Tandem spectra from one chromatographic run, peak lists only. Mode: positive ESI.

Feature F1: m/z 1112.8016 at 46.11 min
95.086=0.01,99.044=0.02,111.044=0.02,133.086=0.02,155.070=0.03,227.200=0.74,255.232=1.00,283.263=0.77

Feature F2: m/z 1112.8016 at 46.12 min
227.231=0.21,243.179=0.01,255.253=0.71,256.073=0.03,283.316=1.00,327.401=0.02,359.399=0.03,375.341=0.01,387.474=0.02,415.469=0.03,437.536=0.01,487.543=0.01,497.484=0.01,515.582=0.02,531.540=0.02,543.670=0.01,559.583=0.02,575.729=0.02,601.619=0.01,763.767=0.01,813.811=0.03,841.744=0.02,1094.810=0.02,1096.014=0.37

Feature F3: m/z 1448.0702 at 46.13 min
345.360=0.23,381.105=0.24,408.250=0.49,436.516=0.22,438.663=0.24,448.470=0.34,486.148=0.22,514.536=0.21,589.523=0.37,665.932=0.31,689.224=0.24,697.741=0.75,698.972=0.26,725.840=0.26,759.141=0.62,815.584=0.20,925.549=0.35,956.841=0.69,963.811=0.27,968.615=0.27,996.710=0.22,1013.907=0.76,1095.376=0.35,1107.441=0.25,1114.324=0.29,1128.480=0.30,1149.571=0.51,1238.798=0.35,1304.800=0.22,1309.175=0.21,1317.997=0.76,1334.498=0.20,1361.133=0.31,1410.595=0.32,1420.470=0.44,1430.306=1.00

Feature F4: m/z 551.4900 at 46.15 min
220.248=0.03,313.392=0.56,314.391=1.00,315.379=0.45,477.754=0.03,494.576=0.05,495.469=0.28,533.667=0.07,534.614=0.03

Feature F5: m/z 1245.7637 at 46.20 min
326.288=0.11,331.736=0.13,434.933=0.15,514.462=0.16,554.434=0.11,576.749=0.13,581.200=0.10,608.578=0.29,713.588=0.14,739.855=0.24,811.789=0.11,837.847=0.24,873.762=0.10,875.681=0.15,881.066=0.27,884.002=0.24,896.702=0.14,897.334=0.13,954.990=0.15,963.200=0.15,1042.998=0.31,1044.201=0.35,1057.861=0.14,1067.995=0.12,1087.100=0.33,1088.149=0.53,1089.247=0.14,1103.788=1.00,1108.540=0.13,1116.132=0.53,1132.098=0.15,1132.778=0.11,1161.266=0.19,1168.971=0.17,1188.437=0.21,1229.205=0.15

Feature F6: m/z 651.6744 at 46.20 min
94.858=0.03,121.065=0.18,121.075=0.03,149.096=1.00,177.091=0.10,184.073=0.36,185.077=0.06,190.231=0.03,215.111=0.04,227.200=0.28,255.765=0.03,307.109=0.05,309.017=0.04,317.692=0.03,326.341=0.88,335.296=0.03,351.304=0.03,363.172=0.21,433.402=0.04

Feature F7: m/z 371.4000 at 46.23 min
116.968=0.35,118.984=0.02,134.979=0.02,159.015=0.02,171.112=0.02,184.855=0.02,192.897=0.02,195.036=1.00,196.039=0.02,268.950=0.07,301.330=0.01,310.997=0.04,329.006=0.02,353.396=0.02

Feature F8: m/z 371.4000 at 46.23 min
129.119=0.04,133.156=0.02,135.158=0.01,147.175=0.09,171.170=0.06,177.190=0.02,177.990=0.02,195.185=0.29,196.057=0.04,202.833=0.02,226.281=0.01,227.240=0.02,228.190=0.02,241.261=0.10,253.317=0.02,259.313=0.36,269.263=0.04,283.331=0.01,295.125=0.11,296.123=0.03,311.239=0.13,312.308=0.02,313.356=0.03,315.390=0.06,329.190=1.00,330.251=0.10,332.287=0.01,353.301=0.38,354.363=0.04,355.282=0.38

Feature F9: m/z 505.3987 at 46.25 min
123.140=0.10,134.937=0.10,165.156=0.14,169.215=0.10,193.228=0.12,217.077=0.10,223.253=0.13,281.254=0.13,283.245=0.18,319.739=0.14,333.662=0.12,392.780=0.10,417.482=0.35,421.674=0.25,429.465=0.10,445.682=0.50,447.652=1.00,448.548=0.17,449.526=0.70,459.655=0.21,460.824=0.33,463.469=0.20,469.732=0.99,473.657=0.20,475.771=0.12,497.043=0.16,497.729=0.11

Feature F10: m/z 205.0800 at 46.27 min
99.099=0.30,121.101=0.41,148.113=1.00,149.132=0.43,156.904=0.30,186.998=0.30

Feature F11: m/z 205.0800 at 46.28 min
59.901=0.05,67.097=0.08,72.912=0.20,102.135=0.05,109.089=0.16,121.125=0.16,134.992=0.24,145.187=0.02,146.865=0.02,149.132=1.00,149.841=0.03,163.143=0.50,177.206=0.49,186.117=0.04,187.045=0.02,188.236=0.03

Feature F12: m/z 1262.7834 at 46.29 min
268.205=0.17,312.958=0.26,396.349=0.43,484.424=0.38,499.030=0.23,568.753=0.43,575.349=0.46,646.861=0.73,679.784=0.21,687.778=0.34,697.925=0.29,738.943=1.00,743.426=0.31,776.760=0.43,783.861=0.17,819.922=0.50,844.082=0.18,892.638=0.20,929.784=0.32,962.449=0.18,993.804=0.20,1050.802=0.22,1058.284=0.18,1076.036=0.22,1122.417=0.37,1124.050=0.22,1151.187=0.26,1154.952=0.72,1182.976=0.29,1185.774=0.22,1187.179=0.31,1202.503=0.32,1218.726=0.83,1229.626=0.26,1237.317=0.16,1245.164=0.73

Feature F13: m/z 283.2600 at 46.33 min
115.116=0.35,119.144=0.26,121.137=0.25,129.096=0.29,137.150=0.70,141.184=0.42,143.114=0.79,148.887=0.36,171.179=0.40,177.185=0.95,212.056=1.00,240.291=0.31,241.984=0.36,249.086=0.48

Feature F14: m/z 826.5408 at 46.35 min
184.109=0.35,256.280=0.16,257.317=0.06,390.475=0.02,423.495=0.05,470.357=0.05,478.721=0.03,532.575=0.03,542.575=0.04,560.628=0.06,563.670=0.02,585.530=0.03,597.259=0.02,641.832=0.11,652.984=0.02,658.857=0.02,659.900=0.02,660.888=0.02,667.839=0.02,696.722=0.02,701.848=0.02,712.942=0.02,714.882=0.02,739.808=0.02,750.924=0.03,755.703=0.02,766.904=0.02,767.796=0.02,768.893=0.07,771.745=0.02,783.330=0.02,785.912=0.04,792.962=0.13,796.871=0.04,808.911=1.00,809.914=0.07

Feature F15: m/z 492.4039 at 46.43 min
446.053=0.03,447.491=1.00,448.511=0.02,473.675=0.02,475.548=0.03

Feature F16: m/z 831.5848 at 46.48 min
95.085=0.02,109.101=0.02,121.101=0.02,182.903=0.01,184.073=0.22,185.077=0.02,203.055=0.02,214.768=0.01,225.286=0.01,246.130=0.01,253.043=0.01,265.006=0.04,283.019=1.00,287.262=0.01,298.969=0.01,313.274=0.02,435.888=0.01,437.063=0.01,495.813=0.01,549.486=0.19,571.469=0.05,577.019=0.01,682.208=0.01,705.176=0.01,705.260=0.01

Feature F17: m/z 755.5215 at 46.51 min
184.168=0.03,263.306=0.02,337.381=0.20,339.343=0.15,353.392=0.01,365.452=0.02,419.452=0.02,485.566=0.01,509.569=0.02,527.708=0.03,545.678=0.02,555.525=0.04,565.664=0.02,569.637=0.05,572.691=0.02,576.969=0.02,577.656=0.02,583.741=0.08,598.765=0.02,601.703=0.09,614.683=0.06,615.710=0.03,643.842=0.02,661.826=0.02,663.664=0.28,664.529=0.02,681.679=0.53,682.512=0.03,693.000=0.02,695.777=0.03,696.655=0.06,697.711=0.28,710.693=0.02,737.721=1.00,738.672=0.04,746.719=0.02

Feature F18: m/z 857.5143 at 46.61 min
265.106=0.02,281.340=0.01,283.133=1.00,283.999=0.07,575.696=0.46,576.899=0.01,597.710=0.73,615.791=0.08,672.901=0.01,783.847=0.01,839.835=0.03,849.039=0.01

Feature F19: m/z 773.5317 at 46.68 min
184.071=0.12,184.922=0.02,323.387=0.02,339.373=0.12,340.223=0.02,365.448=0.03,475.489=0.03,489.437=0.02,511.512=0.02,519.448=0.02,583.599=0.04,585.728=0.02,587.895=0.02,588.751=0.11,590.728=0.02,601.808=0.51,602.567=0.02,619.760=0.14,632.801=0.03,654.724=0.04,660.851=0.03,663.711=0.02,675.821=0.31,681.801=0.13,686.726=0.05,697.814=0.04,699.744=0.04,713.700=0.07,714.706=0.24,715.515=0.03,737.730=0.32,738.669=0.03,754.444=0.02,755.716=1.00,756.577=0.10,757.363=0.02

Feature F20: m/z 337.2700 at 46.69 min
81.072=0.34,95.102=0.57,107.144=0.19,109.111=0.72,133.142=0.17,147.154=0.13,161.154=0.43,165.170=1.00,171.178=0.20,177.200=0.16,181.213=0.16,189.226=0.21,193.232=0.36,199.234=0.11,227.203=0.11,235.277=0.17,238.283=0.11,279.268=0.12,281.294=0.11,307.697=0.14

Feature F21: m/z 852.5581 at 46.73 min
184.161=0.19,212.035=0.19,305.374=0.09,338.321=0.22,340.308=0.19,348.911=0.36,356.116=0.09,357.237=0.17,433.398=0.13,460.557=0.25,528.794=0.32,531.274=0.18,546.356=0.11,551.548=0.15,558.948=0.15,566.511=0.28,597.785=0.26,600.822=0.12,626.874=0.31,638.515=0.18,641.570=0.09,667.793=0.34,679.737=0.18,700.876=0.31,738.816=0.41,741.306=0.37,771.958=0.32,790.924=0.10,792.056=0.29,792.877=0.20,809.050=0.59,813.571=0.39,819.064=0.09,828.614=0.23,834.798=1.00,835.904=0.20

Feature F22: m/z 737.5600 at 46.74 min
155.072=0.03,184.239=0.02,211.029=0.04,245.295=0.14,339.413=0.11,401.435=0.03,455.484=0.08,457.459=0.03,475.456=1.00,476.306=0.05,509.768=0.03,527.730=0.04,529.498=0.03,549.711=0.03,550.689=0.18,551.697=0.09,552.693=0.39,565.622=0.03,583.750=0.05,596.773=0.02,601.830=0.22,639.709=0.05,661.663=0.03,663.712=0.04,674.951=0.02,677.803=0.02,678.735=0.02,679.721=0.23,681.716=0.05,691.892=0.03,693.021=0.02,694.005=0.02,701.679=0.03,702.762=0.04,719.860=0.16,720.732=0.02

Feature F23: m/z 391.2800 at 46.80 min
135.111=0.01,149.055=0.76,167.077=0.16,247.284=0.01,261.105=0.21,279.246=1.00,279.854=0.11,374.384=0.03

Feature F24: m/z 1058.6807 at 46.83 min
310.374=0.03,553.449=0.03,554.641=0.16,572.693=1.00,573.574=0.03,604.830=0.03,613.680=0.02,614.723=0.03,615.466=0.07,679.593=0.06,680.884=0.03,689.769=0.04,697.688=0.03,734.784=0.34,753.710=0.03,763.796=0.05,779.941=0.06,786.736=0.02,809.719=0.12,837.781=0.09,865.595=0.04,885.952=0.03,895.813=0.06,896.969=0.35,911.771=0.06,939.969=0.04,946.986=0.03,964.698=0.03,977.904=0.03,982.858=0.04,985.150=0.03,1001.149=0.03,1008.205=0.03,1022.973=0.08,1041.061=0.22,1041.990=0.14

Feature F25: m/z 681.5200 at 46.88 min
98.985=0.01,125.000=0.05,184.073=1.00,185.077=0.37,186.077=0.31,187.081=0.03

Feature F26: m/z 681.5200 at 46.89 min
184.120=1.00,185.129=0.44,186.103=0.34,187.052=0.05,470.488=0.01,569.720=0.01,663.756=0.02

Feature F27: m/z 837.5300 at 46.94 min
93.859=0.05,141.827=0.05,153.928=0.05,162.921=0.05,183.011=0.05,184.073=1.00,185.079=0.08,211.202=0.04,232.880=0.05,268.003=0.10,283.262=0.07,283.999=0.26,284.999=0.17,355.295=0.05,481.207=0.06,495.446=0.10,496.444=0.17,555.783=0.05,635.118=0.05,644.514=0.06,654.620=0.06

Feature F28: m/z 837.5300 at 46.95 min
184.229=0.10,268.198=0.06,475.335=0.21,480.530=0.06,481.434=0.27,483.528=0.08,497.188=0.06,499.502=0.22,501.346=0.08,513.679=0.07,524.731=0.07,533.517=0.08,550.045=0.06,551.479=0.08,577.677=0.19,581.406=0.05,652.819=0.06,678.751=0.09,679.812=0.30,680.589=0.05,697.885=0.06,700.633=0.05,725.802=0.05,744.197=0.05,748.765=0.06,761.028=0.05,761.690=0.12,763.749=0.14,774.862=0.08,778.119=0.10,778.932=0.27,779.768=1.00,793.441=0.06,802.910=0.06,819.899=0.78,826.242=0.05

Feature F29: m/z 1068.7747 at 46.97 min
95.086=0.02,99.044=0.03,109.101=0.01,111.044=0.02,133.086=0.01,155.071=0.01,227.201=0.61,255.232=1.00,283.263=0.65,309.279=0.01

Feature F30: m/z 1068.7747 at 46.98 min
227.216=0.36,228.031=0.02,255.276=1.00,271.296=0.02,283.308=0.98,284.204=0.03,287.216=0.01,299.188=0.02,327.365=0.01,359.337=0.03,387.407=0.05,487.491=0.01,497.542=0.01,515.506=0.04,525.530=0.01,531.599=0.02,559.662=0.02,587.581=0.02,603.698=0.01,1051.882=0.28

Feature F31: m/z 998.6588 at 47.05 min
215.263=0.02,228.236=0.01,327.397=0.02,344.422=0.01,407.452=0.01,430.513=0.01,477.050=0.01,494.703=0.19,511.453=0.01,512.726=1.00,513.932=0.03,575.814=0.04,576.972=0.01,629.084=0.01,656.121=0.02,674.653=0.30,677.121=0.02,714.853=0.01,754.680=0.02,788.165=0.02,826.439=0.01,835.360=0.01,836.832=0.52,838.883=0.01,861.132=0.03,880.785=0.02,893.567=0.02,929.947=0.01,931.950=0.03,940.277=0.01,945.149=0.01,946.544=0.02,962.926=0.02,967.032=0.01,980.797=0.09,981.987=0.03

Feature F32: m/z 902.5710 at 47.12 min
228.226=0.35,287.169=0.10,309.354=0.13,535.473=0.12,543.335=0.10,575.792=0.14,581.606=0.10,595.613=0.10,625.446=0.14,642.698=0.27,660.698=0.14,694.700=0.25,716.082=0.22,716.919=0.20,717.883=0.83,740.672=0.16,762.035=0.18,773.801=0.13,790.842=0.18,812.965=0.13,815.586=0.14,817.882=0.24,826.853=0.14,836.730=0.13,842.696=0.16,844.838=0.56,866.763=0.23,867.823=0.10,868.946=0.15,870.941=0.16,872.529=0.14,876.996=0.12,884.203=0.27,884.935=1.00,885.908=0.49,890.049=0.16

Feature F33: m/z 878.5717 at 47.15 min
281.303=0.04,287.081=1.00,288.002=0.07,305.234=0.05,573.748=0.08,615.638=0.05,622.853=0.06,623.704=0.09,679.745=0.04,687.947=0.04,700.663=0.07,717.807=0.08,751.255=0.07,759.747=0.05,766.727=0.04,775.661=0.04,779.806=0.05,780.758=0.05,793.745=0.04,798.014=0.05,800.164=0.05,807.073=0.04,813.252=0.05,816.763=0.08,817.802=0.05,819.803=0.05,820.825=0.17,822.679=0.05,834.938=0.04,842.776=0.08,846.935=0.07,851.124=0.04,860.923=0.42,861.764=0.15,862.368=0.09,870.190=0.08

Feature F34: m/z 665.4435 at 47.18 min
184.223=0.07,185.155=0.04,263.254=0.01,419.044=0.02,470.565=0.04,471.932=0.02,480.667=0.01,509.002=0.01,533.712=0.02,539.543=0.01,541.684=0.08,551.751=0.04,552.675=0.08,553.531=0.11,562.836=0.02,578.809=0.03,601.897=0.02,602.909=0.02,603.910=0.02,605.809=0.06,607.562=0.51,608.635=0.50,609.613=1.00,610.239=0.02,611.077=0.01,612.891=0.01,619.906=0.04,620.825=0.02,628.856=0.02,629.608=0.02,630.726=0.02,631.724=0.02,633.764=0.03,646.898=0.13,647.818=0.30,648.861=0.06

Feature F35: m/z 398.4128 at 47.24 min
194.866=0.10,200.960=0.12,240.780=0.07,283.228=0.74,284.349=1.00,299.305=0.52,300.355=0.25,311.352=0.10,339.096=0.23,362.088=0.09,363.411=0.62,369.323=0.20,379.681=0.61

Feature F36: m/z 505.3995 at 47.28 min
165.193=0.02,181.128=0.05,205.261=0.02,237.276=0.02,253.314=0.03,255.212=0.07,263.288=0.03,283.202=0.03,285.339=0.02,305.309=0.03,313.365=0.02,323.364=0.02,341.213=0.02,355.425=0.01,360.117=0.02,362.349=0.03,375.953=0.02,378.977=0.02,387.475=0.05,401.860=0.04,416.385=0.02,417.354=0.09,418.456=0.02,445.482=0.11,446.716=0.02,449.490=0.14,459.710=0.10,463.359=0.03,464.509=0.05,469.727=0.14,472.549=0.02,487.565=1.00,490.709=0.02

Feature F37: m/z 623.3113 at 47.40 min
267.327=0.53,322.133=0.37,323.224=0.02,511.340=0.02,563.772=0.01,565.729=0.02,566.645=0.01,567.562=0.10,577.815=0.02,578.709=0.02,587.862=0.01,604.550=0.05,605.891=0.42,606.510=1.00

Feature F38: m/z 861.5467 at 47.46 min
184.132=0.08,366.298=0.16,479.452=0.09,481.390=0.13,497.418=0.12,499.497=0.17,501.489=0.22,505.573=0.08,518.779=0.09,519.748=0.21,522.387=0.07,536.707=0.07,537.698=0.30,569.498=0.20,579.450=0.08,581.598=0.15,599.798=0.16,600.742=0.15,601.699=1.00,602.902=0.12,603.851=0.11,619.863=0.13,676.840=0.40,678.653=0.10,715.532=0.16,774.710=0.12,791.199=0.09,801.624=0.07,802.739=0.10,815.703=0.08,825.755=0.07,829.963=0.07,832.051=0.07,843.798=0.62,844.855=0.17,848.484=0.14

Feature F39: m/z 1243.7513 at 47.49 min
343.343=0.11,353.216=0.46,458.203=0.20,467.944=0.11,586.630=0.11,593.449=0.18,601.414=0.11,742.862=0.29,787.715=0.13,801.986=0.11,821.049=0.15,882.189=0.21,930.319=0.17,936.467=0.12,953.287=0.38,971.704=1.00,973.983=0.27,976.964=0.19,1002.137=0.22,1038.466=0.15,1040.961=0.22,1043.822=0.13,1053.473=0.35,1072.224=0.11,1120.133=0.23,1127.219=0.25,1157.248=0.19,1166.931=0.12,1172.238=0.40,1182.567=0.24,1186.430=0.23,1203.383=0.57,1206.230=0.17,1214.205=0.28,1226.066=0.78,1238.275=0.15

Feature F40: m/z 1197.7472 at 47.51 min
285.883=0.22,479.495=0.27,538.528=0.52,583.528=0.34,598.684=0.21,603.875=0.31,635.798=1.00,649.640=0.38,654.776=0.21,758.944=0.27,776.712=0.25,802.921=0.27,824.470=0.39,827.791=0.21,833.626=0.29,840.643=0.36,843.679=0.56,871.728=0.32,937.918=0.20,941.643=0.20,964.102=0.30,976.597=0.27,1007.721=0.41,1008.474=0.46,1024.900=0.20,1026.040=0.34,1040.118=0.57,1054.051=0.26,1076.906=0.31,1105.659=0.34,1129.239=0.32,1147.830=0.25,1165.978=0.66,1179.928=0.48,1180.558=0.27,1181.205=0.20

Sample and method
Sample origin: Homo sapiens
MS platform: LTQ Orbitrap Velos
Study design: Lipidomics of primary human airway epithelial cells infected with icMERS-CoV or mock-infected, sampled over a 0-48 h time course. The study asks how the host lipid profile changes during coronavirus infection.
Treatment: mock infection
Time: 0 h
Material: primary human airway epithelial cells
Method: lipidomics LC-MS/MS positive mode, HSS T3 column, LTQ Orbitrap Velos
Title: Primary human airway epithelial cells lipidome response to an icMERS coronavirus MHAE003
